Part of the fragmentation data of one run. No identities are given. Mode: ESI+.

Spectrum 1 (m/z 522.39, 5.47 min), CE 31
Minor, below 5%: [215.77, 360.27, 391.18, 503.42]
Intermediate, 5-25%: [216.81, 288.36, 361.08, 433.09]
Dominant, above 25% of base peak: [288.99, 504.94]

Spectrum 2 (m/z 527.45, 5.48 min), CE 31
Intermediate, 5-25%: [333.41, 343.40, 371.43]
Dominant, above 25% of base peak: [327.30, 455.48, 481.31, 482.16, 508.61, 509.25, 527.45]

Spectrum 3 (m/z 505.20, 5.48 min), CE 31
Dominant, above 25% of base peak: [283.31, 349.09, 375.21, 417.23, 445.34, 446.49, 458.13, 460.58, 473.10, 476.58]

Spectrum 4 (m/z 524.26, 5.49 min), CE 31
Minor, below 5%: [217.83, 433.21]
Intermediate, 5-25%: [216.67, 288.97, 289.93, 361.04, 361.96, 433.95, 506.98]
Dominant, above 25% of base peak: [505.98]

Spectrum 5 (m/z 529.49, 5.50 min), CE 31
Dominant, above 25% of base peak: [273.97, 388.64, 443.40, 456.38, 483.38, 487.68, 501.46, 511.34, 512.15, 529.78]

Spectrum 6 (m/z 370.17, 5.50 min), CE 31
Dominant, above 25% of base peak: [135.14, 161.13, 189.17, 243.16, 257.33, 259.26, 261.06, 287.41, 338.97, 353.31]

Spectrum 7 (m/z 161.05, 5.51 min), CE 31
Minor, below 5%: [119.14, 128.04, 133.19, 142.01, 144.14]
Intermediate, 5-25%: [117.12, 143.09]
Dominant, above 25% of base peak: [129.09]

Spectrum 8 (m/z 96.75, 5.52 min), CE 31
Dominant, above 25% of base peak: [55.23, 69.13, 79.25, 88.48]

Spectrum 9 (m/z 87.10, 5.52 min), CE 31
Minor, below 5%: [87.15]
Intermediate, 5-25%: [57.15]
Dominant, above 25% of base peak: [55.06, 69.08]

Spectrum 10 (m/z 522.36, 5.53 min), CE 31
Minor, below 5%: [177.10, 503.79]
Intermediate, 5-25%: [184.07, 216.65, 360.85, 432.88]
Dominant, above 25% of base peak: [288.86, 504.87]

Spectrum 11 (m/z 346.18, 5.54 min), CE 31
Minor, below 5%: [314.00, 315.02, 327.41]
Intermediate, 5-25%: [285.12, 313.00]
Dominant, above 25% of base peak: [311.22, 329.08]

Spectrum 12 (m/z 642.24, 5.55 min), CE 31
Intermediate, 5-25%: [287.10, 463.22, 624.94, 625.65]
Dominant, above 25% of base peak: [461.36, 558.41, 609.24, 610.54, 622.99, 624.06]

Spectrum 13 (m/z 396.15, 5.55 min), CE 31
Intermediate, 5-25%: [323.28, 378.32, 379.31]
Dominant, above 25% of base peak: [153.05, 336.20, 349.30, 351.28, 363.21, 365.30, 377.20]

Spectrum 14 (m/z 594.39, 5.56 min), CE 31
Minor, below 5%: [216.20, 360.22]
Intermediate, 5-25%: [216.80, 361.02, 432.06, 432.98, 504.99, 576.40]
Dominant, above 25% of base peak: [288.89, 577.03]

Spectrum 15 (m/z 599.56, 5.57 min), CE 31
Intermediate, 5-25%: [290.14, 291.98, 436.09, 580.19, 595.97]
Dominant, above 25% of base peak: [289.35, 527.46, 581.14, 582.17, 599.55]

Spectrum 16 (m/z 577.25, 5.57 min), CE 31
Dominant, above 25% of base peak: [204.96, 265.35, 325.01, 394.62, 487.11, 532.38, 544.20, 545.59, 558.28, 559.46]

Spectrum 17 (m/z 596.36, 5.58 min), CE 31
Intermediate, 5-25%: [288.35, 360.75, 361.84, 433.05, 433.96, 505.92]
Dominant, above 25% of base peak: [289.00, 289.94, 577.50, 578.12]

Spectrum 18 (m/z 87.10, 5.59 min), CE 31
Intermediate, 5-25%: [57.11]
Dominant, above 25% of base peak: [55.06, 69.08]

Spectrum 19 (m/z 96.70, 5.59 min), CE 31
Intermediate, 5-25%: [69.37, 79.98]
Dominant, above 25% of base peak: [54.93, 79.17]

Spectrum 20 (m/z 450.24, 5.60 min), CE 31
Minor, below 5%: [346.38, 391.30]
Intermediate, 5-25%: [145.09, 216.87, 360.82, 417.32, 431.35, 432.28]
Dominant, above 25% of base peak: [288.87, 432.95]

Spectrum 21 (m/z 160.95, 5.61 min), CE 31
Minor, below 5%: [142.11, 144.14]
Intermediate, 5-25%: [117.06, 128.02, 143.04]
Dominant, above 25% of base peak: [129.02]

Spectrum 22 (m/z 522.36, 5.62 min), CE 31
Minor, below 5%: [489.34, 522.73]
Intermediate, 5-25%: [216.08, 216.89, 360.43, 361.04, 433.01, 503.44]
Dominant, above 25% of base peak: [288.92, 504.91]

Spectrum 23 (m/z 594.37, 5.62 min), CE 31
Intermediate, 5-25%: [216.66, 361.01, 432.56, 433.24, 505.19, 561.42, 562.43, 575.90]
Dominant, above 25% of base peak: [288.92, 577.02]

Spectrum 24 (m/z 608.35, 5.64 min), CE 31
Minor, below 5%: [572.43, 574.88, 575.54, 577.36, 588.61]
Intermediate, 5-25%: [559.45, 576.61, 589.49]
Dominant, above 25% of base peak: [590.43, 591.28]

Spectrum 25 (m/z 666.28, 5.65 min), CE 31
Intermediate, 5-25%: [216.86, 360.38, 361.01, 431.40, 505.00, 576.96, 648.44]
Dominant, above 25% of base peak: [288.88, 433.03, 649.06]

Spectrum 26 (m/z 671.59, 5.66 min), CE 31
Dominant, above 25% of base peak: [302.65, 303.30, 329.06, 370.63, 544.02, 599.33, 638.51, 647.53, 653.33, 662.45]

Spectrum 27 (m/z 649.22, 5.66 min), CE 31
Intermediate, 5-25%: [453.43, 469.05, 587.11, 589.08, 603.57, 615.55, 629.02, 632.53]
Dominant, above 25% of base peak: [630.68, 647.61]

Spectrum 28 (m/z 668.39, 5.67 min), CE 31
Intermediate, 5-25%: [288.43, 361.85, 433.03, 434.01, 504.91, 505.99, 649.36]
Dominant, above 25% of base peak: [289.04, 289.97, 650.11]

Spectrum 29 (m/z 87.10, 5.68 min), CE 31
Minor, below 5%: [59.17, 87.03]
Intermediate, 5-25%: [57.15]
Dominant, above 25% of base peak: [55.08, 69.14]

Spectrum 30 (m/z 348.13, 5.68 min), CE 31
Minor, below 5%: [289.06, 297.38, 315.19, 316.29]
Intermediate, 5-25%: [222.98, 291.21, 317.41, 321.07, 329.19]
Dominant, above 25% of base peak: [330.99]

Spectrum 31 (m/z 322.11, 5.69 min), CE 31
Minor, below 5%: [135.14, 161.14, 177.25, 223.24, 235.23]
Intermediate, 5-25%: [207.22, 221.22, 269.27, 287.23]
Dominant, above 25% of base peak: [305.24]

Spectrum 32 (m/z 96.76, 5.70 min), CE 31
Intermediate, 5-25%: [69.22]
Dominant, above 25% of base peak: [55.31, 79.12]

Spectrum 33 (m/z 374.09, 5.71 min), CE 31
Intermediate, 5-25%: [339.01, 342.10, 343.11, 347.38, 358.41]
Dominant, above 25% of base peak: [313.27, 341.04, 355.12, 356.22, 357.15]

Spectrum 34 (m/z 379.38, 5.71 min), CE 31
Minor, below 5%: [167.30, 336.24]
Intermediate, 5-25%: [145.01, 216.35, 289.11, 319.46, 346.23, 347.26, 362.11]
Dominant, above 25% of base peak: [360.91]

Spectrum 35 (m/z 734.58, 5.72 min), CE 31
Dominant, above 25% of base peak: [351.31, 365.29, 367.34, 471.26, 670.44, 701.45, 702.11, 702.86, 715.56, 716.52]

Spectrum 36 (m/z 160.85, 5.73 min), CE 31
Minor, below 5%: [114.10, 118.19, 119.15, 133.17, 142.06, 144.12]
Intermediate, 5-25%: [117.12, 128.25, 143.11]
Dominant, above 25% of base peak: [129.05]

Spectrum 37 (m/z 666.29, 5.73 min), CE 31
Intermediate, 5-25%: [634.22]
Dominant, above 25% of base peak: [319.39, 485.26, 604.60, 605.47, 608.39, 609.25, 633.43, 647.44, 648.64]

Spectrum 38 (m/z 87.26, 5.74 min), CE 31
Intermediate, 5-25%: [57.10]
Dominant, above 25% of base peak: [55.10, 69.07]

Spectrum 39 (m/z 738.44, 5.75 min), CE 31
Intermediate, 5-25%: [288.29, 504.34, 649.03, 720.37]
Dominant, above 25% of base peak: [288.92, 360.90, 432.87, 505.09, 576.88, 721.17]

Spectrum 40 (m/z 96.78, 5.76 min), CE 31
Dominant, above 25% of base peak: [69.19, 79.04, 81.22]

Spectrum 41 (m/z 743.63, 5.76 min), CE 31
Intermediate, 5-25%: [300.28, 395.40]
Dominant, above 25% of base peak: [289.64, 362.41, 435.60, 671.53, 707.72, 724.47, 725.26, 743.35]

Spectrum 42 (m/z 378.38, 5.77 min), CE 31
Intermediate, 5-25%: [145.17, 180.94, 188.89, 216.44, 225.08, 261.17, 288.81, 347.26, 359.29]
Dominant, above 25% of base peak: [360.89]

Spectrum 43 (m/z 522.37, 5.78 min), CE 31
Intermediate, 5-25%: [208.22, 209.32, 216.37, 361.05, 433.00, 489.24, 503.35, 504.37]
Dominant, above 25% of base peak: [289.08, 505.03]

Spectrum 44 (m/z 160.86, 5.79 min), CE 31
Minor, below 5%: [114.02, 133.12, 142.09, 144.16]
Intermediate, 5-25%: [117.13, 127.99, 143.06]
Dominant, above 25% of base peak: [129.01]

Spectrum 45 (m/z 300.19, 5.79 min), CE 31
Minor, below 5%: [255.11, 257.13, 268.08, 269.14]
Intermediate, 5-25%: [267.08, 271.12, 281.07]
Dominant, above 25% of base peak: [283.03]

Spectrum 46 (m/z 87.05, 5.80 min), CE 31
Minor, below 5%: [87.15]
Intermediate, 5-25%: [57.17]
Dominant, above 25% of base peak: [55.08, 69.16]

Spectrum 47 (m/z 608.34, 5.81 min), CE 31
Minor, below 5%: [309.13, 558.49, 574.57, 576.37]
Intermediate, 5-25%: [559.43, 575.47, 589.53]
Dominant, above 25% of base peak: [590.52, 591.27]

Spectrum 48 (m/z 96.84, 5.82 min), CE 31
Intermediate, 5-25%: [67.00]
Dominant, above 25% of base peak: [55.17, 69.22, 79.36]

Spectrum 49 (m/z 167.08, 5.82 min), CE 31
Dominant, above 25% of base peak: [135.05]

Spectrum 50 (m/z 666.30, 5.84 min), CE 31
Intermediate, 5-25%: [477.54]
Dominant, above 25% of base peak: [409.11, 485.27, 609.14, 621.34, 633.42, 634.45, 636.38, 647.75, 648.66]

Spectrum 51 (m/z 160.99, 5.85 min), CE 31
Minor, below 5%: [101.14, 141.99, 144.09]
Intermediate, 5-25%: [117.07, 128.24, 143.08]
Dominant, above 25% of base peak: [129.03]

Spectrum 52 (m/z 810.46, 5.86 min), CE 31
Intermediate, 5-25%: [504.22, 648.63, 720.87, 792.54]
Dominant, above 25% of base peak: [288.95, 360.87, 432.80, 504.96, 577.09, 793.15]

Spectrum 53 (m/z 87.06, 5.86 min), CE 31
Minor, below 5%: [87.24]
Intermediate, 5-25%: [57.16]
Dominant, above 25% of base peak: [55.07, 69.15]

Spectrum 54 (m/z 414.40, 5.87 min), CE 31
Minor, below 5%: [396.24]
Intermediate, 5-25%: [170.91, 189.02, 302.25, 305.35, 321.28, 371.23, 381.16, 395.28]
Dominant, above 25% of base peak: [301.13]

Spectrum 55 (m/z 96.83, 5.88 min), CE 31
Intermediate, 5-25%: [66.81, 97.14]
Dominant, above 25% of base peak: [55.21, 69.05, 79.10]

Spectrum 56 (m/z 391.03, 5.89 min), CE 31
Intermediate, 5-25%: [305.26, 335.10, 347.23, 360.70, 371.25]
Dominant, above 25% of base peak: [149.02, 166.90, 279.01, 359.26, 373.55]

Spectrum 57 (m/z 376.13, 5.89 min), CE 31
Minor, below 5%: [343.23]
Dominant, above 25% of base peak: [359.13]

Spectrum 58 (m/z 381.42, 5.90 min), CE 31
Intermediate, 5-25%: [237.97, 335.35, 345.32, 381.51]
Dominant, above 25% of base peak: [200.35, 321.39, 339.29, 340.16, 349.41, 363.30]

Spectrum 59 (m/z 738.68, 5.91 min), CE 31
Intermediate, 5-25%: [427.33, 597.51, 677.28, 706.17, 707.52, 719.50, 720.68]
Dominant, above 25% of base peak: [694.75, 695.49, 705.21]

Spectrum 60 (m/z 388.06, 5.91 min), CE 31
Intermediate, 5-25%: [356.27, 361.29, 388.38]
Dominant, above 25% of base peak: [296.31, 326.97, 341.15, 355.18, 359.00, 369.17, 371.32]

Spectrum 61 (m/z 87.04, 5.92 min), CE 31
Minor, below 5%: [87.19]
Intermediate, 5-25%: [57.15]
Dominant, above 25% of base peak: [55.08, 69.09]

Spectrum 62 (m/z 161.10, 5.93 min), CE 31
Minor, below 5%: [117.08, 143.06]
Dominant, above 25% of base peak: [129.00]

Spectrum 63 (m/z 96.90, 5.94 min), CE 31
Intermediate, 5-25%: [56.32]
Dominant, above 25% of base peak: [55.06, 69.06, 79.04]

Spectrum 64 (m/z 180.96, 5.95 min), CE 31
Minor, below 5%: [116.12, 132.11, 138.15, 149.06, 151.10, 161.97]
Intermediate, 5-25%: [135.12, 163.17]
Dominant, above 25% of base peak: [133.15, 134.13]

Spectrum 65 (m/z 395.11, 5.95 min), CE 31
Intermediate, 5-25%: [264.19]
Dominant, above 25% of base peak: [153.01, 264.86]

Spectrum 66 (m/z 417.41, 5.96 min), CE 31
Intermediate, 5-25%: [174.94, 227.81, 306.29, 339.52, 358.34, 371.33, 385.30, 399.14, 400.68]
Dominant, above 25% of base peak: [305.15]

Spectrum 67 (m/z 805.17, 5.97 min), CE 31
Dominant, above 25% of base peak: [521.07, 615.19, 749.02, 750.05, 755.98, 769.02, 771.05, 773.23, 775.91, 787.35]

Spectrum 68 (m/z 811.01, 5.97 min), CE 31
Dominant, above 25% of base peak: [417.27]

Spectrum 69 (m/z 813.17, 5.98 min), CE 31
Intermediate, 5-25%: [418.29]
Dominant, above 25% of base peak: [417.32]

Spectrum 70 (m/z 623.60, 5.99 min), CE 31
Minor, below 5%: [370.70, 424.97, 427.37, 453.27, 475.08, 514.95, 587.21]
Intermediate, 5-25%: [314.03, 370.02]
Dominant, above 25% of base peak: [426.22]

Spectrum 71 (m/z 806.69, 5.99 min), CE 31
Dominant, above 25% of base peak: [607.33, 608.59, 609.59, 643.17, 645.13, 727.23, 745.81, 747.33, 787.28, 789.30]

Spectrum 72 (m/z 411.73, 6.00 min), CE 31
Dominant, above 25% of base peak: [243.37, 350.62, 356.35, 365.29, 368.97, 379.04, 379.90, 381.09, 383.02, 384.80]

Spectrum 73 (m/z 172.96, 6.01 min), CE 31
Dominant, above 25% of base peak: [140.96]

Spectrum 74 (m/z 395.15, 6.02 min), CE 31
Minor, below 5%: [264.06]
Intermediate, 5-25%: [264.83]
Dominant, above 25% of base peak: [153.03]

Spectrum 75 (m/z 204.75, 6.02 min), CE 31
Minor, below 5%: [163.03, 171.98]
Intermediate, 5-25%: [160.16, 170.09, 172.95, 176.96, 179.02, 186.62, 187.25]
Dominant, above 25% of base peak: [160.96]

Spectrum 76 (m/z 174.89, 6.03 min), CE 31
Dominant, above 25% of base peak: [143.01]

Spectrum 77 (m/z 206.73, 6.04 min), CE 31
Intermediate, 5-25%: [133.13, 151.12, 161.99]
Dominant, above 25% of base peak: [160.99, 163.14, 173.93, 175.03, 176.98, 179.11, 189.04]

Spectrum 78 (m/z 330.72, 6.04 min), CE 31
Minor, below 5%: [296.98, 315.65]
Intermediate, 5-25%: [316.62]
Dominant, above 25% of base peak: [298.02, 298.81]

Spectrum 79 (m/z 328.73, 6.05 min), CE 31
Minor, below 5%: [313.89]
Intermediate, 5-25%: [314.56]
Dominant, above 25% of base peak: [296.70]

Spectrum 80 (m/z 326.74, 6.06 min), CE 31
Minor, below 5%: [281.10]
Intermediate, 5-25%: [312.55]
Dominant, above 25% of base peak: [294.73]

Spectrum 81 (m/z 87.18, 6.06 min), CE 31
Minor, below 5%: [87.13]
Intermediate, 5-25%: [57.07]
Dominant, above 25% of base peak: [55.06, 69.07]

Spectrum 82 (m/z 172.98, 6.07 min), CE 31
Dominant, above 25% of base peak: [141.09]

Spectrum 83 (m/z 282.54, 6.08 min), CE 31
Intermediate, 5-25%: [223.10, 236.03, 263.90, 268.69]
Dominant, above 25% of base peak: [153.02, 237.05, 238.98, 249.99, 250.97, 264.98]

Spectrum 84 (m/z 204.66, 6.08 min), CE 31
Intermediate, 5-25%: [160.17, 169.23, 170.11, 172.03, 173.05, 177.02, 179.04, 186.11]
Dominant, above 25% of base peak: [161.05, 187.07]

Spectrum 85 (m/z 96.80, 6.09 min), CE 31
Intermediate, 5-25%: [81.35]
Dominant, above 25% of base peak: [55.18, 67.27, 68.33, 69.20, 79.13, 80.18]

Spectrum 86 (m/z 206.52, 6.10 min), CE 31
Minor, below 5%: [162.02, 177.06]
Intermediate, 5-25%: [163.07, 175.04, 179.00, 188.09, 189.10, 191.16, 191.94]
Dominant, above 25% of base peak: [173.92]

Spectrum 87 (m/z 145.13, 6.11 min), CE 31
Minor, below 5%: [100.01, 103.18]
Intermediate, 5-25%: [86.10, 101.06]
Dominant, above 25% of base peak: [85.11, 127.13]

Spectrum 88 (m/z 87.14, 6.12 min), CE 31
Intermediate, 5-25%: [57.09]
Dominant, above 25% of base peak: [55.08, 69.14]

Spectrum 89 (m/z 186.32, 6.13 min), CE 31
Intermediate, 5-25%: [123.16, 139.23, 143.01, 151.06, 153.11, 154.03, 167.09]
Dominant, above 25% of base peak: [110.07, 168.31, 169.03]

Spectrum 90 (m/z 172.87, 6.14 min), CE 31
Dominant, above 25% of base peak: [141.07]

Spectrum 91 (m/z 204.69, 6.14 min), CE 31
Minor, below 5%: [158.08, 160.00, 173.02]
Intermediate, 5-25%: [169.12, 170.09, 171.97, 179.03]
Dominant, above 25% of base peak: [160.97, 186.08, 187.06]

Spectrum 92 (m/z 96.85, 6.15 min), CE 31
Intermediate, 5-25%: [70.25]
Dominant, above 25% of base peak: [55.13, 69.15, 78.45, 79.09, 97.04]

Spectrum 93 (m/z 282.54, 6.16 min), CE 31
Intermediate, 5-25%: [153.11, 235.99, 268.01]
Dominant, above 25% of base peak: [223.02, 236.99, 239.03, 250.04, 251.08, 264.23, 265.15]

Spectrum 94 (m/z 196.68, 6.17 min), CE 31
Intermediate, 5-25%: [151.14, 153.04, 154.12, 161.23, 164.96, 169.05]
Dominant, above 25% of base peak: [164.03, 167.01, 178.07, 179.08]

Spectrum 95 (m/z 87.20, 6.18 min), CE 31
Intermediate, 5-25%: [57.19]
Dominant, above 25% of base peak: [55.08, 69.18]

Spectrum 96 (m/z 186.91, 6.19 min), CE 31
Intermediate, 5-25%: [127.16, 141.02, 142.18, 143.12, 154.05, 159.05, 170.08]
Dominant, above 25% of base peak: [155.09, 168.01, 169.05]

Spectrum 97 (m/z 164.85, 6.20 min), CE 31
Intermediate, 5-25%: [132.23]
Dominant, above 25% of base peak: [133.10]

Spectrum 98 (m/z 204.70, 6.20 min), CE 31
Minor, below 5%: [158.21, 177.05]
Intermediate, 5-25%: [160.11, 170.03, 171.91, 173.05, 186.03]
Dominant, above 25% of base peak: [161.03, 178.96, 187.04]

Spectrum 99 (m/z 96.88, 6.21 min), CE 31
Intermediate, 5-25%: [79.06]
Dominant, above 25% of base peak: [54.97, 68.31, 69.22]

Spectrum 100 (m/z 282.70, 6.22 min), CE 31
Intermediate, 5-25%: [222.99, 253.02]
Dominant, above 25% of base peak: [152.99, 235.97, 237.01, 239.02, 249.92, 251.03, 264.19, 265.07]

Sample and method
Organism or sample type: Rattus norvegicus
Acquired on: Thermo Q Exactive Orbitrap
Sample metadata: method: positive mode, reversed phase C18-PFP; material: brain tissue; chromatography: Reversed phase; ACE Excel 2 C18-PFP (100 x 2.1mm, 2um)
Title: Cocaine administration and withdrawal
Repository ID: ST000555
